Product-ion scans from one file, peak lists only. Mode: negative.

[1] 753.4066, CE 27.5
large (>25%) at m/z 207.1021, 209.1177, 289.1810, 307.1914.
medium (5-25%) at m/z 109.0647, 163.1120, 197.1177, 225.1128, 253.0925, 309.2071.

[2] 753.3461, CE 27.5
large (>25%) at m/z 61.9870.
medium (5-25%) at m/z 59.0125, 96.9589, 207.1020, 209.1178, 289.1805.
small (<5%) at m/z 71.0125, 80.9639, 169.0133, 273.1699.

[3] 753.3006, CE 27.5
large (>25%) at m/z 79.9560, 80.9639, 96.9589, 209.1177, 753.2996.
medium (5-25%) at m/z 61.9870, 271.0247, 300.0268, 300.9982, 301.0343.

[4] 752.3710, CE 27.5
large (>25%) at m/z 61.9870.

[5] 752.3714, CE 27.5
large (>25%) at m/z 61.9870.
small (<5%) at m/z 209.1177.

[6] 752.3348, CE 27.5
large (>25%) at m/z 61.9870.

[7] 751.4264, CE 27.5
large (>25%) at m/z 197.1177, 223.1335, 309.2072.
medium (5-25%) at m/z 59.0125, 111.0804, 195.1382, 205.1231, 253.0925, 291.1968, 459.2238.

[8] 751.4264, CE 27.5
large (>25%) at m/z 197.1176, 223.1334, 309.2071.
medium (5-25%) at m/z 59.0126, 195.1383, 205.1227, 211.1335, 253.0924, 291.1966, 459.2236.

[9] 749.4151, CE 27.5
large (>25%) at m/z 80.9639, 749.4155.
medium (5-25%) at m/z 71.0125, 78.9845, 79.9560, 94.9796, 148.9904, 152.9853, 164.9855, 225.0070.

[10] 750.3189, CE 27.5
large (>25%) at m/z 61.9870.

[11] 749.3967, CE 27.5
large (>25%) at m/z 61.9871, 209.1177, 211.1335.
medium (5-25%) at m/z 59.0125, 71.0125, 72.9919, 88.9867, 96.9590, 227.1279, 253.0923.

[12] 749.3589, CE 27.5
large (>25%) at m/z 75.0075, 209.1178.
medium (5-25%) at m/z 72.9918, 227.1284.
small (<5%) at m/z 210.1207, 253.0925.

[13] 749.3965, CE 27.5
large (>25%) at m/z 209.1177, 211.1335.
medium (5-25%) at m/z 61.9870, 70.0483, 72.9918, 88.9868, 212.1366, 227.1282, 253.0923, 447.2224.

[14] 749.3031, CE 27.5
large (>25%) at m/z 59.0125, 359.1500, 371.1499.
medium (5-25%) at m/z 88.9868, 285.0401, 329.1027, 341.1027, 344.1266, 356.1264, 360.1537.

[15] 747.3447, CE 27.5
large (>25%) at m/z 88.9868.
medium (5-25%) at m/z 60.9918, 89.0232.
small (<5%) at m/z 211.1332.

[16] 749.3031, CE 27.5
large (>25%) at m/z 59.0125, 359.1500, 371.1499.
medium (5-25%) at m/z 88.9868, 285.0401, 329.1027, 341.1027, 344.1266, 356.1264, 360.1537.

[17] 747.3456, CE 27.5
large (>25%) at m/z 88.9868.
medium (5-25%) at m/z 60.9918, 211.1332.
small (<5%) at m/z 61.9870, 89.0232, 96.9590.

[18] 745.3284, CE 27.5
large (>25%) at m/z 88.9868.
medium (5-25%) at m/z 60.9918, 89.0232.
small (<5%) at m/z 281.2485.

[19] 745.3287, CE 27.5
large (>25%) at m/z 88.9868.
medium (5-25%) at m/z 60.9918, 89.0231.

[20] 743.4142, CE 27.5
large (>25%) at m/z 78.9577, 152.9951, 211.1336, 255.2333, 277.2154, 281.2478.
medium (5-25%) at m/z 110.9196.

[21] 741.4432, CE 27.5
large (>25%) at m/z 209.1177, 295.2277.
medium (5-25%) at m/z 227.1287, 253.0925, 277.2172.
small (<5%) at m/z 83.0490, 195.1385, 210.1211, 211.1340, 296.2315.

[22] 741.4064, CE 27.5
large (>25%) at m/z 169.1227, 741.4066.
medium (5-25%) at m/z 59.0126, 71.0126, 96.9589, 151.1121, 197.1178, 213.1126, 309.2078, 449.2029.

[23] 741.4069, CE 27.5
large (>25%) at m/z 169.1226, 741.4069.
medium (5-25%) at m/z 59.0125, 71.0126, 151.1119, 197.1176, 213.1127, 291.1967, 309.2078, 449.2036.

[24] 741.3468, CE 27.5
large (>25%) at m/z 82.9529, 83.0239, 207.1020, 209.1178, 211.1334, 225.1127.
medium (5-25%) at m/z 59.0126, 71.0125, 109.0646, 655.3340.

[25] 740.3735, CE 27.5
large (>25%) at m/z 61.9870, 211.1333.
medium (5-25%) at m/z 197.1176, 209.1176, 212.1368, 309.2067.
small (<5%) at m/z 253.0922, 310.2102.

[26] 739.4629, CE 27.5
large (>25%) at m/z 209.1178, 293.2487.
medium (5-25%) at m/z 78.9578, 152.9948, 171.1017, 211.1333, 227.1288, 253.0925, 277.2176, 294.2530.

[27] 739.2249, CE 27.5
large (>25%) at m/z 61.9870, 255.0299, 271.0248, 300.0276, 301.0346, 583.1454, 739.2199.
medium (5-25%) at m/z 151.0027, 243.0298, 272.0300.

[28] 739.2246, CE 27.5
large (>25%) at m/z 61.9870, 255.0296, 271.0248, 300.0273, 301.0344, 583.1448, 739.2209.
medium (5-25%) at m/z 151.0028, 243.0294, 272.0299.

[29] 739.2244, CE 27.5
large (>25%) at m/z 255.0298, 271.0247, 300.0273, 739.2227.
medium (5-25%) at m/z 151.0029, 243.0296, 272.0291, 299.0196, 301.0337, 583.1468.

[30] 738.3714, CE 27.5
large (>25%) at m/z 61.9870, 125.0962, 244.1703, 694.3439, 738.3711.
medium (5-25%) at m/z 59.0125, 71.0125, 209.1181, 270.1859, 458.2922.

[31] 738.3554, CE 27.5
large (>25%) at m/z 61.9870.

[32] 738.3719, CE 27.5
large (>25%) at m/z 61.9871, 125.0962, 694.3450, 738.3733.
medium (5-25%) at m/z 59.0126, 71.0126, 80.9640, 244.1703, 270.1865, 458.2905.

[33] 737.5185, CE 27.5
large (>25%) at m/z 677.4971.
medium (5-25%) at m/z 59.0125, 83.0490, 225.1604, 451.3286, 678.5002.
small (<5%) at m/z 81.0334.

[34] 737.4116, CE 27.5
large (>25%) at m/z 197.1176, 277.2171, 737.4113.
medium (5-25%) at m/z 59.0126, 71.0126, 179.1070, 253.0935, 278.2205.
small (<5%) at m/z 69.0332, 198.1208.

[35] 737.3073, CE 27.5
large (>25%) at m/z 61.9870, 79.9561, 80.9639, 96.9588, 301.0349, 737.3047.
medium (5-25%) at m/z 151.0031, 169.0135, 209.1179, 211.1335.

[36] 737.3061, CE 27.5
large (>25%) at m/z 80.9639, 225.0070, 737.3054.
medium (5-25%) at m/z 71.0126, 79.9561, 94.9796, 96.9590, 125.0233, 164.9855, 169.0136.

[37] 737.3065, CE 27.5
large (>25%) at m/z 80.9639, 737.3060.
medium (5-25%) at m/z 71.0126, 78.9847, 79.9561, 94.9797, 148.9906, 152.9854, 164.9855, 225.0071.

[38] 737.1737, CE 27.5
large (>25%) at m/z 61.9871, 80.9640, 123.0076, 125.0234, 169.0135, 227.0337, 255.0297, 284.0321, 285.0400, 737.1717.

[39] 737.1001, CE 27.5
large (>25%) at m/z 125.0234, 169.0134, 283.0461, 301.0354, 435.0566.
medium (5-25%) at m/z 107.0127, 123.0077, 151.0028, 585.0879, 737.1005.

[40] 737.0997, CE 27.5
large (>25%) at m/z 125.0233, 169.0134, 435.0566, 737.0992.
medium (5-25%) at m/z 107.0127, 123.0077, 151.0026, 193.0135, 283.0459, 301.0349.

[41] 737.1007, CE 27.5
large (>25%) at m/z 125.0234, 169.0134, 435.0566.
medium (5-25%) at m/z 96.9589, 107.0127, 123.0078, 151.0028, 283.0464, 300.9987, 301.0353.

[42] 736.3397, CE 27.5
large (>25%) at m/z 61.9870.

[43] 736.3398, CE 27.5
large (>25%) at m/z 61.9870.

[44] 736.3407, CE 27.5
large (>25%) at m/z 61.9870.

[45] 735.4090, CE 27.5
large (>25%) at m/z 78.9577, 80.9641, 94.9800, 152.9950, 207.1022, 225.0070, 255.2330, 322.3034, 499.1972, 735.4048.

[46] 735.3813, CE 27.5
large (>25%) at m/z 61.9870, 171.1019, 207.1021, 209.1178, 225.1129, 273.1707.
medium (5-25%) at m/z 71.0125, 201.1127, 239.1286, 253.0926.

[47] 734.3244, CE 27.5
large (>25%) at m/z 61.9870.

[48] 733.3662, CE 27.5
large (>25%) at m/z 211.1334.
medium (5-25%) at m/z 59.0125, 71.0125, 183.1383, 207.1022, 209.1181, 225.1129, 253.0925, 447.2228.
small (<5%) at m/z 212.1373.

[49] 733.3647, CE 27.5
large (>25%) at m/z 75.0075.
medium (5-25%) at m/z 61.9870, 71.0125, 171.1019, 209.1177, 211.1337, 223.0968, 273.1706.
small (<5%) at m/z 59.0126, 72.9918.

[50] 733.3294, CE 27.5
large (>25%) at m/z 88.9868.
medium (5-25%) at m/z 60.9918, 61.9870, 89.0231, 209.1178.
small (<5%) at m/z 80.9639, 273.1703, 733.3217.

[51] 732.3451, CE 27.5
large (>25%) at m/z 61.9870.

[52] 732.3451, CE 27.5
large (>25%) at m/z 61.9870.

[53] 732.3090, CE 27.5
large (>25%) at m/z 61.9870.

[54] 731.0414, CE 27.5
large (>25%) at m/z 96.9589, 300.9989, 633.0732.
medium (5-25%) at m/z 634.0777.
small (<5%) at m/z 79.9560, 275.0194.

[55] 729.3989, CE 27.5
large (>25%) at m/z 78.9575, 197.1175, 281.2485, 282.2525, 306.6735, 470.2218, 576.4211, 664.8455.

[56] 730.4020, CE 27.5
large (>25%) at m/z 61.9870.
medium (5-25%) at m/z 171.1018.
small (<5%) at m/z 172.1054, 277.2168, 278.2206.

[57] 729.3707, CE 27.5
large (>25%) at m/z 201.1127, 209.1177, 223.1336.
medium (5-25%) at m/z 59.0124, 71.0125, 197.1174, 211.1334, 227.1278, 253.0928, 309.2061.

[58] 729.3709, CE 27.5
large (>25%) at m/z 59.0126, 201.1125, 209.1177, 223.1335, 253.0923, 309.2075.
medium (5-25%) at m/z 61.9870, 197.1173, 211.1339, 227.1286.

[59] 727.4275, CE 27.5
large (>25%) at m/z 171.1018, 277.2172.
medium (5-25%) at m/z 59.0125, 209.1177, 253.0928, 278.2206, 279.2328, 280.2363.
small (<5%) at m/z 172.1051, 281.2446.

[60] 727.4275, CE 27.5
large (>25%) at m/z 171.1019, 277.2173.
medium (5-25%) at m/z 59.0125, 253.0936, 278.2207.
small (<5%) at m/z 172.1053.

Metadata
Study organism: Triadica sebifera
Acquired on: Q Exactive
Dataset: Reference metabolome of Triadica sebifera, several tissues, redundant spectra removed
